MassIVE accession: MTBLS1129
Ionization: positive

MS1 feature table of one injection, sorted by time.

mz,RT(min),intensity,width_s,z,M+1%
512.500,7.81,2.5e4,2,1,33
369.208,7.81,3.9e3,3,-,-
387.181,7.82,1.0e4,3,1,27
379.282,7.82,3.0e4,3,1,20
265.253,7.82,2.7e4,3,1,16
247.241,7.82,9.4e3,3,1,20
441.248,7.82,5.0e3,3,1,24
518.359,7.83,1.3e4,3,1,23
395.351,7.83,1.0e4,3,1,27
515.311,7.83,6.9e3,4,-,-
536.607,7.83,5.5e3,2,-,-
236.073,7.83,4.6e3,7,-,-
580.334,7.83,1.4e4,4,-,-
782.851,7.85,1.6e4,3,-,-
345.208,7.85,1.0e4,3,1,22
271.242,7.85,6.6e3,2,-,-
251.237,7.85,5.6e3,3,-,-
769.580,7.85,5.0e3,10,-,-
848.536,7.85,4.6e3,4,1,37
835.660,7.85,4.3e3,9,-,-
560.365,7.85,3.9e3,2,-,-
351.226,7.85,2.6e4,3,1,18
289.250,7.85,1.9e4,3,1,19
358.280,7.85,8.3e3,3,-,-
802.537,7.85,6.2e3,5,-,-
767.569,7.85,5.3e3,4,-,-
419.214,7.85,5.1e3,3,-,-
465.237,7.85,4.7e3,11,-,-
560.127,7.87,7.9e3,2,-,-
740.555,7.87,5.4e3,6,-,-
167.987,7.87,4.4e3,15,-,-
559.131,7.87,2.2e4,2,1,41
371.102,7.87,1.4e4,3,-,-
355.070,7.87,1.1e4,3,1,32
115.964,7.87,4.7e3,22,-,-
382.328,7.88,7.0e3,3,-,-
494.317,7.88,8.0e3,27,-,-
665.465,7.88,7.4e3,53,-,-
165.990,7.89,9.9e3,25,-,-
762.592,7.90,2.3e4,5,-,-
98.962,7.90,1.6e4,23,-,-
868.543,7.90,6.7e3,35,-,-
111.020,7.90,4.5e3,26,-,-
706.593,7.90,3.9e3,9,-,-
141.984,7.91,3.4e4,24,-,-
488.357,7.91,2.9e4,73,-,-
279.092,7.91,2.2e4,16,-,-
99.513,7.91,1.3e4,21,-,-
103.956,7.92,1.6e4,22,-,-
91.505,7.92,1.5e4,23,-,-
217.104,7.92,7.5e3,20,-,-
445.334,7.92,4.4e3,36,-,-
478.329,7.92,3.9e3,16,-,-
140.997,7.93,1.4e4,25,-,-
428.334,7.94,7.2e3,12,-,-
184.985,7.94,1.5e4,22,-,-
533.387,7.94,1.1e4,70,-,-
143.959,7.94,9.1e3,22,-,-
328.320,7.94,8.6e3,3,-,-
186.982,7.94,5.7e3,21,-,-
69.995,7.94,4.0e3,21,-,-
865.523,7.94,3.9e3,25,-,-
472.363,7.95,5.9e3,12,-,-
142.988,7.95,5.5e3,22,-,-
562.387,7.96,7.3e3,3,1,31
100.956,7.96,6.9e3,23,-,-
145.954,7.96,4.1e3,23,-,-
626.407,7.96,7.7e3,5,1,28
796.512,7.96,4.6e3,3,-,-
473.297,7.97,1.2e4,4,-,-
604.435,7.97,8.7e3,5,1,43
354.285,7.97,6.4e3,20,-,-
893.555,7.97,6.3e3,26,-,-
667.555,7.97,5.3e3,4,1,54
100.510,7.97,4.9e3,23,-,-
322.346,7.98,1.1e4,4,1,24
516.572,7.98,8.3e3,3,-,-
494.763,7.98,7.9e3,2,-,-
340.354,7.98,3.9e3,7,-,-
536.403,7.99,1.7e4,4,-,-
558.384,7.99,7.4e3,2,1,55
747.599,8.00,4.2e3,26,-,-
125.986,8.01,2.8e4,1,-,-
280.098,8.01,7.7e3,4,-,-
366.374,8.01,5.7e3,2,-,-
382.319,8.01,4.5e3,5,-,-
387.196,8.01,8.0e3,3,-,-
369.297,8.01,4.7e3,3,-,-
371.224,8.01,4.7e3,3,-,-
315.270,8.01,4.4e3,2,-,-
769.579,8.01,4.3e3,4,-,-
520.607,8.02,3.0e4,3,-,-
564.339,8.02,2.9e4,3,1,25
496.369,8.02,2.7e4,6,-,-
562.421,8.02,2.0e4,4,-,-
518.354,8.02,1.4e4,6,1,20
584.403,8.02,8.7e3,3,1,31
499.315,8.02,8.1e3,4,-,-
348.362,8.02,5.7e3,4,1,30
445.228,8.02,4.4e3,2,-,-
497.379,8.02,5.6e3,3,-,-
734.566,8.03,9.6e3,21,-,-
762.591,8.03,2.7e4,15,-,-
422.303,8.03,4.8e3,5,-,-
540.534,8.04,2.1e4,3,1,32
217.104,8.04,7.1e3,3,-,-
125.084,8.04,1.5e4,27,-,-
199.187,8.04,8.6e3,76,-,-
677.548,8.04,4.5e3,13,-,-
747.599,8.04,4.2e3,26,-,-
229.139,8.05,7.7e3,2,-,-
489.360,8.05,7.2e3,75,-,-
197.172,8.06,2.2e4,110,-,-
330.280,8.06,7.7e3,3,-,-
706.590,8.06,4.4e3,17,-,-
196.313,8.06,5.4e3,24,-,-
104.106,8.08,1.1e4,4,-,-
882.490,8.08,4.5e3,34,1,65
337.272,8.08,9.4e3,3,-,-
399.242,8.08,5.0e3,3,-,-
218.148,8.08,4.2e3,5,-,-
560.405,8.09,3.0e4,9,1,29
393.216,8.09,6.5e3,4,1,27
812.601,8.09,6.4e3,2,-,-
867.540,8.09,1.8e4,31,-,-
354.193,8.09,8.2e3,2,1,21
741.534,8.10,7.6e3,3,-,-
728.576,8.10,7.3e3,3,-,-
893.554,8.10,5.9e3,3,-,-
465.239,8.10,5.6e3,3,-,-
305.157,8.10,5.0e3,60,-,-
877.576,8.10,4.7e3,3,-,-
229.139,8.11,4.4e3,3,-,-
588.430,8.13,9.6e3,4,-,-
590.355,8.13,6.3e3,3,1,30
380.208,8.14,2.6e4,5,1,22
625.391,8.14,2.5e4,11,1,37
339.286,8.14,2.5e4,3,1,17
610.420,8.14,2.3e4,3,1,31
363.287,8.14,2.1e4,3,1,20
854.564,8.14,1.8e4,4,-,-
824.554,8.14,1.1e4,7,-,-
582.369,8.14,1.0e4,11,1,20
378.208,8.14,9.4e3,5,1,24
630.446,8.14,9.2e3,3,1,44
584.404,8.14,8.9e3,3,1,29
437.193,8.14,8.5e3,9,1,30
359.240,8.14,7.5e3,68,-,-
341.180,8.14,7.1e3,4,-,-
362.237,8.14,4.7e3,16,-,-
413.266,8.14,2.6e4,13,1,23
725.830,8.14,2.2e4,3,1,7
681.578,8.14,2.1e4,3,1,38
780.831,8.14,2.1e4,3,-,-
790.559,8.14,2.1e4,4,1,35
796.594,8.14,1.9e4,5,-,-
818.597,8.14,1.6e4,4,1,27
812.559,8.14,1.0e4,4,1,30
327.225,8.14,9.5e3,4,1,22
465.239,8.14,9.3e3,3,-,-
749.512,8.14,7.6e3,4,1,71
713.443,8.14,6.8e3,13,-,-
820.521,8.14,6.5e3,7,1,40
858.594,8.14,6.2e3,4,-,-
638.451,8.14,5.8e3,6,-,-
797.619,8.14,4.9e3,7,-,-
643.257,8.14,4.7e3,8,1,33
860.612,8.14,4.1e3,4,1,40
441.296,8.14,4.0e3,8,-,-
656.461,8.14,3.9e3,3,1,46
783.074,8.15,3.2e4,3,1,10
798.541,8.15,3.1e4,7,1,24
808.867,8.15,2.8e4,3,1,4
816.583,8.15,2.3e4,4,1,35
495.246,8.15,2.2e4,4,1,22
701.559,8.15,2.0e4,12,1,47
876.568,8.15,1.9e4,6,1,42
741.546,8.15,1.6e4,4,1,66
473.264,8.15,1.6e4,5,1,22
848.539,8.15,1.6e4,6,1,35
835.659,8.15,1.5e4,3,1,41
700.489,8.15,1.4e4,4,-,-
301.075,8.15,1.3e4,11,1,19
247.244,8.15,1.1e4,2,1,20
812.568,8.15,1.0e4,4,-,-
783.212,8.15,1.0e4,3,-,-
764.541,8.15,9.2e3,4,1,40
793.558,8.15,8.0e3,4,-,-
856.578,8.15,7.5e3,4,-,-
814.568,8.15,6.6e3,4,-,-
337.105,8.15,5.9e3,17,-,-
602.450,8.15,4.7e3,4,-,-
745.479,8.15,4.7e3,5,-,-
874.549,8.15,4.6e3,4,-,-
518.321,8.15,4.4e3,2,-,-
557.221,8.15,3.9e3,11,-,-
740.552,8.15,3.1e4,4,-,-
802.536,8.15,2.7e4,4,1,28
361.234,8.15,1.8e4,47,-,-
666.481,8.15,1.2e4,5,1,37
